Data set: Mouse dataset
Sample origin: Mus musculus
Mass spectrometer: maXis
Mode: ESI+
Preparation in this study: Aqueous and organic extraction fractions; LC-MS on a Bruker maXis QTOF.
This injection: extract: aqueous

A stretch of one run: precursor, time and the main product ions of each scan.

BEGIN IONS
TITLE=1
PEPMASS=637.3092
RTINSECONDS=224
102.054 18
110.071 17
120.081 14
129.102 100
130.105 15
136.074 13
147.113 11
169.100 10
185.090 16
201.088 10
201.123 10
209.091 14
213.086 41
215.137 12
226.118 41
231.096 10
234.145 21
240.133 21
244.129 23
250.117 11
313.147 12
344.126 17
362.235 14
415.161 13
544.210 20
624.337 21
631.989 12
637.304 17
END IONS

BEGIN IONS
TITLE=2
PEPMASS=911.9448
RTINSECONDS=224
129.101 8
147.114 8
171.073 5
187.069 8
227.065 33
245.076 19
260.194 13
288.118 23
289.124 6
316.113 100
317.115 16
387.149 89
388.150 19
486.217 25
487.223 6
503.318 7
601.245 7
604.361 7
605.369 6
684.263 5
702.288 6
705.412 13
718.883 7
719.374 7
789.914 6
818.507 6
902.954 6
911.950 84
END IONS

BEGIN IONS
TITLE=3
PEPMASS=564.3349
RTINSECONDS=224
104.053 14
110.071 16
120.080 53
129.102 43
136.076 26
159.089 14
167.083 21
171.077 25
171.111 17
173.131 23
185.092 37
187.143 18
197.129 17
201.120 16
212.100 16
215.141 19
219.149 29
227.097 14
240.129 20
243.134 24
272.175 19
280.168 17
432.222 17
441.264 100
441.770 27
485.293 16
514.801 21
564.334 50
END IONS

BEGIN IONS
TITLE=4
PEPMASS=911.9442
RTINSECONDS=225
101.074 5
129.099 8
147.113 10
159.076 6
187.070 6
215.142 9
227.066 21
244.127 9
245.077 13
258.106 6
260.196 15
288.118 27
316.113 100
317.116 14
318.119 7
375.220 13
387.148 87
388.155 25
458.222 5
486.217 20
503.316 8
559.309 7
702.277 7
703.293 6
705.407 12
819.496 6
903.442 6
911.943 79
END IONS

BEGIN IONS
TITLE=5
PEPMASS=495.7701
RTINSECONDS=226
110.071 56
112.089 31
120.082 64
129.101 100
130.052 30
136.074 84
143.116 43
145.058 25
158.093 31
169.131 31
171.113 26
173.128 37
174.055 30
175.117 26
183.151 30
197.127 25
199.104 38
200.138 24
201.124 39
226.116 35
232.144 27
239.080 25
287.139 39
297.152 24
319.171 36
360.232 26
447.271 37
489.278 35
END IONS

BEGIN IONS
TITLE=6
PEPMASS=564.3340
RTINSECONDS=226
110.071 79
116.068 39
120.080 100
129.102 76
130.051 29
130.081 29
136.074 58
147.112 38
156.080 29
157.097 36
169.094 53
171.106 30
173.126 34
175.118 28
187.105 29
195.072 35
199.107 49
201.123 27
202.123 38
212.101 33
217.102 27
227.104 31
244.158 47
303.092 30
441.265 76
441.766 40
514.804 28
564.340 97
END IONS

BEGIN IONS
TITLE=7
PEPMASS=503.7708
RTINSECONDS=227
102.055 18
110.072 41
119.048 22
120.082 36
129.102 34
130.049 17
136.076 100
147.111 23
155.080 22
155.120 19
158.091 18
159.090 40
167.077 17
169.098 22
171.114 29
172.112 18
173.126 18
184.107 16
187.106 20
197.128 19
201.122 41
212.101 54
227.101 17
242.147 17
243.136 18
244.128 19
244.158 20
294.180 17
END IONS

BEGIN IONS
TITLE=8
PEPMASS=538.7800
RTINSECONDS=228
102.055 5
104.053 10
120.081 12
129.102 100
130.086 8
130.105 6
147.113 9
173.091 7
184.107 5
185.092 7
201.085 7
209.092 5
213.086 20
215.138 19
216.135 9
219.079 5
225.123 5
226.119 18
235.108 6
240.134 19
244.128 13
247.072 7
260.197 10
344.126 7
344.228 6
373.172 5
391.195 5
475.321 5
END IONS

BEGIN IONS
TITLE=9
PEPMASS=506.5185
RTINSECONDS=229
110.071 26
120.079 43
129.067 22
129.102 48
136.075 100
143.120 27
147.111 40
155.117 22
157.132 19
159.090 47
167.084 22
169.095 25
171.111 18
175.120 25
181.061 19
185.049 19
185.092 19
201.120 27
212.102 22
217.084 22
229.124 19
229.153 28
230.104 18
231.102 20
235.119 19
236.114 19
240.135 24
377.184 18
END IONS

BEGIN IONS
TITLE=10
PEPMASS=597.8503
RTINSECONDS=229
110.072 23
126.054 24
129.105 52
155.078 21
169.098 36
173.127 32
183.113 28
183.148 51
187.106 34
195.112 36
199.106 25
200.138 100
211.142 48
213.088 21
228.134 48
237.135 23
240.134 21
282.167 60
325.183 62
330.694 57
331.196 21
369.226 24
379.218 87
379.720 73
380.219 21
449.252 25
466.273 28
563.325 51
END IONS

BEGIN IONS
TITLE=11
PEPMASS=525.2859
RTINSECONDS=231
110.069 21
120.079 28
129.067 21
129.102 93
136.075 41
154.095 28
155.080 47
169.096 34
171.075 23
172.109 26
173.128 100
182.090 27
183.078 30
186.124 27
187.108 35
187.137 25
200.101 23
201.122 36
204.133 40
219.080 21
226.119 33
226.155 26
228.128 21
283.139 31
332.227 27
337.185 22
383.207 21
445.307 24
END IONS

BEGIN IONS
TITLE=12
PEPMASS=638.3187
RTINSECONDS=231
110.071 22
129.103 42
136.076 27
157.097 19
171.111 26
185.128 19
202.081 34
214.118 29
225.160 25
240.134 21
251.149 22
259.103 81
273.157 29
301.152 29
326.182 18
330.176 65
331.177 29
340.161 32
344.193 35
354.172 21
358.171 73
359.172 32
372.184 27
425.249 31
443.259 76
453.246 35
471.254 57
636.331 100
END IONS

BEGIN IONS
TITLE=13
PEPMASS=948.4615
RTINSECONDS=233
120.078 9
133.063 10
159.078 9
187.069 9
187.106 13
197.124 9
215.099 9
217.080 11
226.119 9
227.064 30
245.080 34
258.105 10
258.144 9
284.119 12
286.097 11
288.115 15
301.145 33
316.112 100
317.115 19
341.145 10
387.148 63
438.226 9
486.219 12
502.181 9
601.236 13
790.368 9
942.419 11
946.015 14
END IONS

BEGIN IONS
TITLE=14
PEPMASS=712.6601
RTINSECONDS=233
110.073 25
120.081 33
129.102 37
136.076 19
157.133 100
159.080 16
169.131 15
183.149 20
185.127 63
201.086 20
201.125 16
205.096 21
211.107 15
226.121 17
229.151 42
255.143 31
259.090 19
272.170 20
343.205 60
355.164 17
359.121 15
390.186 16
458.238 33
630.283 66
631.288 23
701.318 51
702.310 26
710.349 20
END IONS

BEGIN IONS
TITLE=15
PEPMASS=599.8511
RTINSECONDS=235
110.071 9
120.080 37
141.102 38
143.118 18
169.097 100
170.100 11
171.112 19
173.127 8
183.146 10
185.092 10
201.122 29
203.137 18
229.117 22
254.184 11
272.170 11
282.181 32
326.170 31
371.228 59
372.230 18
379.220 10
397.205 33
398.209 9
441.267 31
441.768 12
510.293 9
514.800 10
515.304 13
599.854 45
END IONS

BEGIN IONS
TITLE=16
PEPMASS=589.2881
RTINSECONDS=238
102.052 30
110.071 38
120.081 75
121.084 27
129.102 100
136.076 48
147.074 31
169.132 28
185.127 28
185.163 33
187.146 45
199.072 54
199.109 35
200.138 33
201.123 39
209.093 29
213.087 34
215.137 44
218.148 38
221.099 28
226.117 61
227.102 27
244.128 74
273.135 33
350.134 35
384.200 27
461.286 28
569.252 25
END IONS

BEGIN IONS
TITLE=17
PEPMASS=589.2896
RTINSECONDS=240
110.070 23
120.080 47
129.102 100
130.050 22
136.075 31
141.065 33
157.056 22
157.132 20
159.086 30
169.134 25
173.128 43
175.114 24
181.099 24
183.113 26
184.108 20
185.092 30
185.163 25
186.085 22
200.135 24
201.090 20
201.125 26
209.089 23
226.118 37
227.102 26
229.146 20
238.121 20
244.127 30
401.154 26
END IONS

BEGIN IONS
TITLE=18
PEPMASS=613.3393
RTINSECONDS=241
110.070 42
120.081 33
129.101 75
136.078 38
141.100 33
155.082 44
172.110 26
183.150 26
189.121 71
197.159 37
199.106 34
201.121 26
212.103 97
213.090 29
299.170 39
325.185 44
327.129 35
353.219 25
371.225 57
436.226 28
442.299 45
455.258 38
470.295 33
510.774 26
555.297 25
557.336 26
585.318 100
586.323 48
END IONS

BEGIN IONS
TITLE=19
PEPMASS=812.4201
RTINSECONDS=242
155.079 30
169.097 17
169.131 16
186.124 18
197.125 21
198.087 24
211.140 17
227.107 26
245.083 19
252.136 20
261.081 16
313.149 59
318.128 16
382.718 16
415.204 16
420.258 20
429.733 17
437.256 17
472.256 17
486.768 18
487.289 19
590.290 16
663.341 17
704.881 82
705.378 100
705.883 52
759.841 16
810.420 19
END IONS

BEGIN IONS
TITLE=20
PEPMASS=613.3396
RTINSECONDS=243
110.071 37
120.080 74
129.103 100
130.087 51
136.075 79
147.076 38
155.080 48
157.055 40
157.098 57
157.130 39
169.131 36
171.076 36
171.115 42
173.126 55
200.105 36
201.125 53
212.101 90
215.135 50
227.105 61
242.147 39
244.132 37
268.166 35
340.173 39
441.211 40
470.291 40
511.254 36
585.325 76
586.320 40
END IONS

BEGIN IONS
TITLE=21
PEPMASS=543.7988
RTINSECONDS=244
110.072 83
120.081 99
129.102 72
130.064 42
146.061 40
157.097 100
159.092 34
169.065 30
169.094 28
171.111 39
174.059 32
181.096 27
183.109 43
183.150 52
184.104 34
185.092 90
187.145 35
189.082 29
197.126 57
199.109 33
200.142 32
201.122 46
227.104 40
228.134 29
235.107 44
272.164 38
357.210 28
385.196 51
END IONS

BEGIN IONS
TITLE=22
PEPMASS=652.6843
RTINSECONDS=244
110.071 61
120.082 24
129.102 41
143.118 41
171.113 75
183.149 38
199.107 36
200.138 32
201.121 29
211.142 34
226.152 29
227.101 44
229.103 42
235.117 26
244.164 100
325.185 26
326.181 27
328.157 26
341.184 29
346.156 28
356.142 54
358.206 25
465.206 25
493.201 45
568.341 63
569.349 25
584.342 40
639.376 27
END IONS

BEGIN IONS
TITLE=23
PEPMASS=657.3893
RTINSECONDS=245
110.072 14
120.081 28
129.101 20
136.075 18
147.076 33
159.110 16
171.112 22
183.147 19
187.109 16
197.126 14
200.138 100
201.115 27
201.138 16
211.146 19
228.134 72
229.102 16
249.124 15
260.163 14
277.117 23
317.176 19
328.174 20
341.215 25
398.240 32
430.260 14
431.259 17
487.283 17
541.297 14
584.340 35
END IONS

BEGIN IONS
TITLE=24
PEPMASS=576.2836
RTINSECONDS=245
110.072 24
118.083 19
120.080 34
121.084 22
129.102 80
136.074 27
141.099 21
155.080 23
159.091 26
169.060 21
169.132 18
173.127 35
185.057 22
186.088 51
189.121 28
197.129 28
199.106 26
200.139 19
201.120 23
211.145 22
215.140 21
233.164 100
242.150 21
243.133 32
261.160 33
330.121 19
390.201 20
404.202 21
END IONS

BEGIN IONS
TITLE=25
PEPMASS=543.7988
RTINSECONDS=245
104.051 29
110.071 33
115.089 31
120.080 95
129.103 100
130.068 28
130.086 28
146.062 31
147.114 42
155.080 31
159.092 46
169.133 40
173.126 27
175.118 45
183.112 32
183.149 39
185.092 74
197.128 29
199.105 40
199.180 29
201.122 64
211.142 41
215.146 33
235.107 52
263.137 33
280.159 32
298.178 43
402.209 28
END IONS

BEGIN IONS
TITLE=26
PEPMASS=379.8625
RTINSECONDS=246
103.054 22
104.053 25
110.073 11
120.080 65
121.085 10
129.102 100
130.087 15
131.050 13
138.088 11
139.085 10
141.099 18
147.112 40
156.076 10
167.083 17
167.117 15
183.112 11
183.150 14
199.109 20
200.138 22
201.071 13
216.147 10
225.102 11
227.103 17
233.094 11
246.089 22
260.195 18
276.171 21
288.136 15
END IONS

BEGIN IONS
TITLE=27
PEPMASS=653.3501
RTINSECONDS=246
110.073 83
129.102 86
136.076 47
143.118 100
147.113 42
153.101 50
157.099 60
159.112 44
171.113 80
181.096 43
183.147 47
200.138 90
201.120 53
211.142 74
227.101 47
228.132 70
229.099 66
235.109 72
244.167 77
294.179 46
325.188 63
397.228 43
402.698 60
493.190 52
568.342 76
584.340 77
585.331 65
639.374 62
END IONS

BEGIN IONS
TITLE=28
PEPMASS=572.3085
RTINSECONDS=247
110.071 69
120.080 42
129.101 99
136.076 37
141.100 38
156.100 37
167.082 37
169.098 38
173.126 70
183.148 100
185.092 61
197.127 64
201.120 44
211.145 88
213.087 39
224.100 67
227.103 44
228.138 37
229.156 40
240.137 49
254.156 37
255.144 67
272.172 38
284.150 38
298.177 44
299.182 45
419.231 40
500.277 53
END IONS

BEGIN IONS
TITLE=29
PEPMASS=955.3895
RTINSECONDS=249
102.055 24
129.104 22
172.059 100
211.147 23
213.084 25
214.117 25
241.080 42
242.112 25
259.092 81
286.105 25
301.106 74
356.110 47
374.120 53
430.142 30
545.174 70
546.164 26
614.187 40
632.198 35
633.216 23
697.228 32
715.234 28
741.342 31
786.273 69
787.284 26
894.345 74
895.338 48
917.378 27
953.429 22
END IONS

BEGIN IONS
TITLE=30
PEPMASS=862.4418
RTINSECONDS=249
129.104 3
136.075 3
141.109 3
157.134 3
158.095 3
169.093 4
175.119 4
215.116 3
227.099 3
260.119 4
286.171 3
287.143 3
302.146 4
327.183 3
330.161 3
357.174 9
358.179 3
403.184 3
413.187 8
431.189 3
525.260 3
599.255 3
626.796 3
808.396 3
844.447 4
845.440 3
859.959 3
862.441 100
END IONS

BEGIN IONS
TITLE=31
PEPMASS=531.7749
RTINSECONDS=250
110.072 13
120.079 32
129.067 9
129.103 44
130.083 9
136.075 13
147.112 10
159.092 15
167.083 9
171.115 11
173.128 21
185.091 9
187.107 12
187.144 9
197.131 9
198.121 11
201.122 16
208.113 12
215.140 11
226.116 9
229.120 15
240.132 15
249.120 9
285.075 100
286.079 12
312.166 10
347.231 9
516.245 9
END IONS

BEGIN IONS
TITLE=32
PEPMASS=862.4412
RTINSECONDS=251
129.102 7
169.095 5
171.113 5
186.127 6
240.133 6
244.132 5
255.064 6
258.144 5
296.122 5
303.170 5
325.184 5
339.171 8
357.176 15
358.185 6
374.169 5
402.199 5
413.171 6
414.191 5
531.247 5
558.334 6
562.266 5
649.331 6
781.848 5
795.379 6
859.356 5
859.403 5
860.356 5
862.441 100
END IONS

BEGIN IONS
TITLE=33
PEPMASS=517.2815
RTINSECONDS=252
110.072 34
120.081 42
129.100 100
133.034 23
136.072 27
141.103 40
143.081 23
145.097 26
150.057 46
167.080 27
173.092 40
173.128 42
183.149 24
187.106 30
197.127 51
199.106 23
213.088 43
215.138 64
240.137 26
243.135 33
251.148 34
286.177 30
308.158 36
326.170 41
344.182 25
397.212 34
415.218 29
435.189 28
END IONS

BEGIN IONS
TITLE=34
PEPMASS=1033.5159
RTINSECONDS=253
173.128 15
268.128 10
344.179 11
357.212 19
385.212 14
397.206 30
398.206 11
399.171 13
399.247 10
415.218 32
416.220 14
417.184 10
427.183 12
435.188 100
436.193 33
468.241 22
486.250 21
506.225 43
510.287 12
528.300 28
571.337 17
581.322 28
582.335 10
599.339 89
600.342 23
601.340 11
884.485 10
1033.512 44
END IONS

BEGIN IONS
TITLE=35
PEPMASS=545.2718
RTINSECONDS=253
110.071 100
120.081 29
129.102 62
130.090 16
136.075 16
138.067 16
143.118 20
147.113 16
159.085 27
159.112 20
166.059 23
171.111 24
173.129 31
183.146 25
187.105 23
199.108 24
201.122 32
215.140 26
223.155 16
226.155 19
227.100 28
229.121 16
244.163 48
257.138 16
303.142 51
342.211 16
380.190 24
545.268 19
END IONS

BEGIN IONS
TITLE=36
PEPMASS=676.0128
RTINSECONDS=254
101.072 20
110.071 61
120.080 22
129.102 64
132.101 32
155.084 18
173.091 21
178.135 20
183.148 36
187.143 30
201.121 18
215.135 18
217.079 19
223.153 76
226.152 27
233.149 45
244.094 34
251.150 100
270.107 18
326.170 28
414.218 24
454.229 25
529.241 91
530.239 42
570.785 19
579.301 18
626.301 26
643.326 22
END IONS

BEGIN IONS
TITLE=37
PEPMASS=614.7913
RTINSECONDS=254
102.055 26
110.071 23
120.080 100
121.084 12
129.101 18
155.081 17
175.119 13
185.092 25
185.166 20
201.124 16
213.086 39
218.150 22
225.097 13
229.118 13
235.104 21
244.162 12
245.076 22
252.106 13
253.165 31
270.192 28
298.140 18
349.191 13
395.694 12
417.259 22
450.883 20
487.726 12
557.355 23
585.350 25
END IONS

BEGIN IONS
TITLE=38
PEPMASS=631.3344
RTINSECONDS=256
102.054 82
120.082 49
129.067 31
129.103 100
136.074 34
153.100 34
155.083 52
157.094 33
169.133 36
185.091 32
197.125 36
199.110 36
201.124 32
211.144 36
224.108 34
226.116 73
226.155 34
229.117 33
240.096 76
241.094 34
243.134 37
244.126 39
244.166 34
254.142 32
258.109 53
354.183 33
361.205 32
529.272 36
END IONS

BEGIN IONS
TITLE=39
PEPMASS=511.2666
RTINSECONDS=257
104.055 21
110.071 42
120.080 44
129.099 48
136.077 31
143.115 21
157.132 46
159.088 34
159.108 25
169.097 30
173.126 27
175.118 31
183.150 23
185.126 20
187.108 30
187.144 21
199.105 21
201.122 100
207.115 20
211.143 25
215.096 22
229.114 23
235.108 23
286.142 23
304.107 20
344.147 33
449.186 22
494.272 24
END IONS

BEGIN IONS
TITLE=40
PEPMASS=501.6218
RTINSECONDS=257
110.073 18
120.079 16
129.102 24
136.076 75
153.104 14
171.112 30
173.090 18
185.165 100
197.129 17
199.107 99
201.086 26
201.122 15
213.159 34
215.138 31
227.102 82
228.103 16
235.104 21
243.131 15
253.166 20
255.062 19
328.151 25
340.187 26
357.222 20
364.149 17
374.251 15
441.235 15
470.306 22
487.332 22
END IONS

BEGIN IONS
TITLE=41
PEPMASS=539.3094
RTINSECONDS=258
110.070 29
112.089 26
120.081 69
129.101 100
130.083 34
136.076 44
147.113 39
155.084 30
159.089 25
169.134 26
173.127 43
178.131 21
187.141 19
194.110 20
201.122 39
209.091 23
212.100 23
215.137 37
219.127 21
226.117 36
231.092 22
235.093 41
235.117 19
245.130 22
246.178 19
263.080 19
298.185 20
469.210 21
END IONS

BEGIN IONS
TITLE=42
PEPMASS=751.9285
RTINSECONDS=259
110.073 41
136.076 28
157.133 28
159.090 38
169.097 26
171.113 31
173.126 30
185.090 32
185.164 56
186.164 29
199.106 62
201.125 31
213.159 100
215.140 35
227.102 54
244.168 37
261.125 44
287.127 24
314.210 38
340.181 30
540.315 27
595.331 100
595.831 75
596.326 27
646.361 32
651.335 26
687.411 72
751.932 50
END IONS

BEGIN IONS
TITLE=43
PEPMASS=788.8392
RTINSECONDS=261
110.070 17
120.080 55
129.066 24
129.101 37
138.053 19
143.116 23
157.097 21
172.103 17
173.126 29
196.145 20
197.126 41
201.120 18
211.142 26
214.153 100
217.080 18
235.110 21
242.148 44
277.117 41
279.133 19
389.218 21
402.192 17
475.157 38
501.231 21
585.230 20
779.825 23
780.343 18
786.463 17
788.845 19
END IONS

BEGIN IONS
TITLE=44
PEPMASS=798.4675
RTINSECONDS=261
146.063 26
159.090 24
172.110 23
181.094 28
183.148 36
200.142 28
201.122 25
211.141 41
226.115 25
228.133 100
230.113 37
231.096 35
244.128 23
248.122 74
339.201 59
341.219 25
398.228 31
423.225 24
440.246 24
441.189 25
458.257 79
554.238 24
571.338 37
612.303 25
647.261 28
795.386 28
796.402 29
798.473 39
END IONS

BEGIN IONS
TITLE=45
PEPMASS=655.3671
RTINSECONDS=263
110.070 40
120.079 37
129.102 73
136.075 49
147.112 28
157.132 100
159.091 39
169.062 56
173.091 32
185.128 45
185.166 26
186.086 34
195.081 27
197.133 48
201.123 61
226.115 26
229.117 32
242.148 26
244.163 95
245.166 28
266.078 29
300.128 33
313.150 33
315.125 30
331.080 59
415.226 40
463.182 26
628.374 28
END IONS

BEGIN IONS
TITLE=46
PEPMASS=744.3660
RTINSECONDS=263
120.080 14
129.102 55
136.076 20
145.060 16
185.093 11
186.124 25
226.115 12
247.111 59
248.113 13
260.087 51
283.175 100
286.101 13
303.131 11
313.111 16
328.185 15
331.124 29
346.146 12
357.140 17
366.143 14
374.163 12
375.201 13
380.225 14
384.154 21
402.160 60
403.163 17
515.244 18
529.279 93
530.284 18
END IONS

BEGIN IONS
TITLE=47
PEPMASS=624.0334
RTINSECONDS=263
393.970 3
455.985 2
475.994 3
477.989 4
540.005 12
558.015 4
622.029 100
624.032 2
END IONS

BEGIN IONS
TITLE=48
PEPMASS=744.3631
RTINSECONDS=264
120.081 18
129.102 50
145.062 12
157.129 10
186.122 20
247.109 49
248.112 13
260.087 69
261.089 11
283.174 100
284.180 24
303.127 16
313.117 12
328.189 13
331.124 15
346.139 15
357.136 11
374.164 22
384.147 16
402.161 55
403.164 18
417.176 11
515.244 23
516.245 13
529.277 76
530.274 23
531.287 14
615.303 12
END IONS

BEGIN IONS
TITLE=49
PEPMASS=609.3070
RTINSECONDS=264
110.071 66
120.080 100
129.103 57
136.074 38
156.075 29
167.078 30
169.132 32
171.113 39
172.073 28
175.122 39
177.102 34
181.094 29
197.127 54
199.108 30
205.096 52
212.104 31
215.136 26
226.120 27
226.154 26
229.121 41
229.151 29
244.166 59
255.144 26
262.118 29
285.162 36
340.155 32
479.256 27
496.280 27
END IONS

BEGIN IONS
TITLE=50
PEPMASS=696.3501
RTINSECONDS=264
110.072 76
120.080 100
129.102 31
130.047 31
136.073 49
169.135 34
171.109 57
185.089 39
187.110 34
199.104 38
199.175 41
201.119 48
211.141 40
212.100 50
217.131 53
227.095 35
227.173 33
231.171 31
245.071 37
258.142 31
261.091 44
272.174 40
284.115 40
327.207 34
462.276 33
611.295 31
646.326 33
696.359 77
END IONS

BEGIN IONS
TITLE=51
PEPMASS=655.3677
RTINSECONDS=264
110.070 38
120.081 50
129.102 100
136.073 67
157.094 37
157.132 83
172.114 47
185.126 37
187.107 41
197.126 89
199.103 51
200.141 37
201.120 77
211.144 45
212.100 37
213.087 37
216.096 38
226.153 44
228.136 57
229.118 36
242.152 47
244.166 56
245.079 37
302.169 36
330.168 37
331.079 39
415.224 49
521.280 46
END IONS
